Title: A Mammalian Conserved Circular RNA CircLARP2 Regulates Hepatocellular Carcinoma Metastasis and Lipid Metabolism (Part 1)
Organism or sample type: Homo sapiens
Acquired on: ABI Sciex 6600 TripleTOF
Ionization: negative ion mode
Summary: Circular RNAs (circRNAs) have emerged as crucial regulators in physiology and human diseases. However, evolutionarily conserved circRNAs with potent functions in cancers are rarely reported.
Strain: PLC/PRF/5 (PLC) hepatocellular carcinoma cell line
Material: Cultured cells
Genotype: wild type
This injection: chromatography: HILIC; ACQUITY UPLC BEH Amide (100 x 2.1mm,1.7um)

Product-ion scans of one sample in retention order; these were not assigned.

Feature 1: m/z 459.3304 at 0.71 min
{"ms2": [[61.986, 400], [101.060, 200], [129.052, 599], [146.963, 400], [146.970, 400], [157.120, 200], [180.039, 400], [181.036, 200], [279.225, 400], [287.051, 200], [353.026, 200], [353.047, 999], [374.058, 200], [374.229, 200], [375.007, 400], [375.026, 200], [388.240, 799], [388.262, 799]]}

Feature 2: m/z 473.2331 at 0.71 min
{"ms2": [[59.014, 49], [61.987, 98], [71.016, 98], [129.060, 98], [143.101, 98], [143.108, 49], [196.020, 49], [221.154, 98], [236.103, 98], [236.112, 49], [277.017, 49], [279.234, 98], [356.061, 49], [371.058, 98], [372.057, 147], [373.061, 98], [388.254, 999], [389.237, 49], [459.254, 49], [459.278, 49], [459.311, 147], [459.332, 98], [473.238, 48]]}

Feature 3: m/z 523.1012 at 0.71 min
{"ms2": [[217.067, 138], [236.099, 138], [353.042, 275], [353.055, 275], [371.061, 934], [372.060, 275], [375.012, 138], [375.031, 275], [388.240, 275], [388.262, 138], [391.005, 138], [393.047, 138], [459.323, 138], [473.143, 138], [473.244, 138], [473.274, 999], [473.336, 138]]}

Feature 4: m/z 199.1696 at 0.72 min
{"ms2": [[41.997, 200], [55.020, 200], [61.987, 200], [79.956, 999], [93.037, 200], [96.958, 200], [96.965, 200], [99.926, 599], [116.929, 599], [120.022, 200], [136.866, 200], [153.020, 200], [155.104, 200], [179.109, 200], [184.011, 200]]}

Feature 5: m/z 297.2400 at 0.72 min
{"ms2": [[61.987, 91], [79.956, 45], [96.961, 91], [106.040, 45], [121.946, 91], [127.945, 45], [129.055, 91], [132.043, 45], [132.053, 45], [140.072, 45], [154.070, 45], [155.101, 45], [155.111, 45], [167.138, 45], [171.099, 91], [180.033, 91], [183.013, 393], [184.020, 136], [195.136, 45], [198.036, 91], [212.052, 45], [239.192, 45], [253.099, 45], [253.249, 91], [279.232, 136], [297.238, 999]]}

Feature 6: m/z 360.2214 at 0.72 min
{"ms2": [[59.015, 250], [61.991, 749], [79.956, 500], [80.964, 250], [106.976, 250], [116.937, 250], [124.003, 250], [127.111, 250], [155.104, 250], [180.035, 999], [183.011, 500], [297.139, 749], [297.163, 500], [297.238, 749], [300.155, 500]]}

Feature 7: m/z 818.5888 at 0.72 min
{"ms2": [[59.014, 81], [61.988, 40], [255.236, 40], [281.241, 162], [360.220, 40], [362.239, 435], [362.260, 40], [564.337, 245], [565.336, 81], [697.474, 40], [743.524, 40], [744.540, 999], [744.609, 40], [745.514, 40], [745.552, 121], [745.564, 81], [768.524, 81], [768.555, 81], [818.598, 121]]}

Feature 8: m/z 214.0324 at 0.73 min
{"ms2": [[61.988, 999], [68.996, 139], [95.950, 70], [129.054, 70], [134.006, 70], [134.045, 70], [144.044, 70]]}

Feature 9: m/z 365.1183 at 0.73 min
{"ms2": [[59.013, 252], [61.987, 101], [79.955, 50], [80.048, 50], [87.007, 50], [94.978, 50], [114.036, 50], [117.034, 50], [129.055, 101], [146.965, 101], [149.065, 101], [157.123, 50], [169.100, 202], [174.058, 101], [185.156, 101], [255.106, 101], [283.266, 999], [287.141, 50], [347.221, 50], [362.215, 151], [362.239, 386], [365.117, 50]]}

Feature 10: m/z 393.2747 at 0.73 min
{"ms2": [[61.987, 205], [96.962, 205], [129.055, 308], [149.064, 103], [157.123, 103], [167.018, 103], [255.239, 205], [271.074, 103], [283.264, 513], [309.168, 103], [362.231, 103], [365.213, 103], [365.240, 410], [374.993, 103], [375.029, 999], [376.023, 205], [376.047, 205], [393.278, 103]]}

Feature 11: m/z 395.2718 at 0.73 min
{"ms2": [[59.015, 666], [61.986, 333], [89.026, 666], [96.958, 333], [157.118, 333], [171.097, 333], [271.067, 333], [297.246, 333], [311.168, 333], [335.024, 333], [375.023, 999], [393.248, 333], [393.373, 333]]}

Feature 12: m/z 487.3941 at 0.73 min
{"ms2": [[112.987, 56], [129.052, 168], [157.120, 999], [311.165, 56], [377.020, 56]]}

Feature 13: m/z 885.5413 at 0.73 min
{"ms2": [[157.121, 740], [885.536, 999]]}

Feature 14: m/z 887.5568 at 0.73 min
{"ms2": [[283.257, 123], [885.498, 931], [885.528, 999], [885.565, 820], [885.595, 123], [885.620, 123], [887.549, 952]]}

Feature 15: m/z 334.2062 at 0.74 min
{"ms2": [[61.990, 89], [68.998, 89], [75.010, 89], [79.955, 267], [112.978, 89], [157.118, 89], [205.156, 267], [233.187, 89], [277.172, 178], [334.204, 999]]}

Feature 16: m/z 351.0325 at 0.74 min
{"ms2": [[59.017, 109], [61.985, 73], [79.952, 36], [80.963, 36], [96.955, 73], [146.959, 36], [157.127, 109], [171.142, 182], [211.042, 36], [220.144, 36], [221.146, 73], [236.106, 109], [255.227, 379], [266.144, 36], [269.243, 36], [271.227, 36], [283.259, 36], [287.065, 109], [287.079, 73], [307.180, 36], [334.199, 73], [334.219, 73], [351.028, 999]]}

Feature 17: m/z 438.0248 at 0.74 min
{"ms2": [[79.960, 75], [93.030, 50], [96.962, 25], [119.943, 25], [141.066, 25], [157.123, 50], [184.053, 25], [195.045, 75], [255.218, 25], [255.236, 50], [271.074, 25], [271.088, 50], [272.072, 25], [273.084, 100], [289.080, 50], [351.947, 25], [353.045, 999], [353.171, 25], [353.192, 50], [353.340, 25], [354.041, 50], [354.062, 25], [374.993, 25], [375.026, 100], [378.042, 25]]}

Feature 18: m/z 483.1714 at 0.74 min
{"ms2": [[80.966, 85], [96.956, 85], [129.057, 170], [146.966, 170], [255.223, 85], [283.257, 85], [283.273, 85], [353.050, 999], [353.293, 85], [371.055, 170], [375.029, 170], [421.061, 85], [438.270, 85]]}

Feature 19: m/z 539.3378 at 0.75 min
{"ms2": [[146.961, 43], [231.159, 43], [249.180, 43], [277.176, 43], [283.261, 130], [293.175, 999], [371.058, 130], [372.049, 43], [376.039, 43], [388.240, 43], [454.167, 43], [482.264, 43], [483.147, 43], [483.172, 86], [483.187, 43], [483.224, 130], [483.271, 43], [483.289, 43], [495.302, 43], [521.235, 43], [539.335, 86]]}

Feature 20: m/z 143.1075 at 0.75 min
{"ms2": [[41.999, 999]]}

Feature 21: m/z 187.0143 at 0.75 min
{"ms2": [[57.956, 333], [59.018, 333], [61.985, 333], [79.957, 333], [107.053, 999], [107.062, 333], [115.024, 333], [123.083, 333], [129.059, 333], [159.052, 333]]}

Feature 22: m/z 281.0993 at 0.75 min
{"ms2": [[41.998, 35], [45.000, 35], [59.016, 104], [61.990, 352], [68.996, 35], [79.956, 139], [96.961, 174], [110.982, 69], [112.981, 35], [116.074, 35], [123.899, 35], [129.054, 999], [132.050, 35], [132.056, 35], [150.017, 35], [151.035, 139], [180.033, 69], [185.152, 35], [196.008, 69], [199.166, 104]]}

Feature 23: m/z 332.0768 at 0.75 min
{"ms2": [[59.012, 101], [61.990, 303], [68.993, 101], [79.956, 303], [96.962, 101], [106.975, 101], [112.984, 101], [116.074, 202], [129.055, 403], [180.033, 960], [268.098, 101], [268.114, 101], [281.250, 999]]}

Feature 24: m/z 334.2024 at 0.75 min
{"ms2": [[61.987, 42], [68.995, 126], [71.992, 42], [74.002, 42], [79.958, 84], [80.959, 42], [80.967, 42], [96.956, 42], [106.984, 84], [112.982, 42], [112.991, 84], [121.940, 42], [124.006, 42], [129.057, 42], [180.030, 42], [220.142, 42], [226.217, 42], [249.018, 42], [249.043, 42], [272.207, 42], [334.199, 999]]}

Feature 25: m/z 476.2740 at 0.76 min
{"ms2": [[61.986, 276], [96.962, 138], [151.007, 138], [157.125, 276], [283.259, 552], [284.265, 138], [297.146, 138], [325.170, 138], [347.192, 138], [371.055, 138], [375.034, 276], [375.244, 999], [391.005, 138], [391.272, 276], [416.328, 276]]}

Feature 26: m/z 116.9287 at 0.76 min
{"ms2": [[99.926, 999], [116.931, 82]]}

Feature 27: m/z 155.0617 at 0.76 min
{"ms2": [[41.999, 30], [59.014, 999], [76.973, 112], [94.981, 45], [96.954, 45], [99.926, 102], [155.060, 30]]}

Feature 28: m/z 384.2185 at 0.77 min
{"ms2": [[42.000, 200], [59.012, 200], [61.987, 599], [79.957, 200], [80.959, 200], [92.931, 200], [96.958, 200], [97.066, 200], [112.988, 200], [129.055, 999], [146.966, 400], [157.121, 400], [179.118, 200], [262.020, 200], [284.279, 200], [298.980, 200], [306.272, 200], [309.168, 799], [309.279, 200], [326.187, 400], [384.219, 599]]}

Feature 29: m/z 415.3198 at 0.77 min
{"ms2": [[59.013, 23], [61.992, 46], [126.042, 23], [129.067, 46], [157.120, 23], [192.045, 23], [256.230, 23], [335.296, 23], [343.260, 23], [352.031, 69], [352.045, 23], [355.054, 69], [356.063, 23], [384.203, 23], [384.225, 46], [384.362, 23], [397.315, 23], [398.024, 23], [415.314, 999]]}

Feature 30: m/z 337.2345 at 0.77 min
{"ms2": [[157.125, 999], [255.232, 92]]}
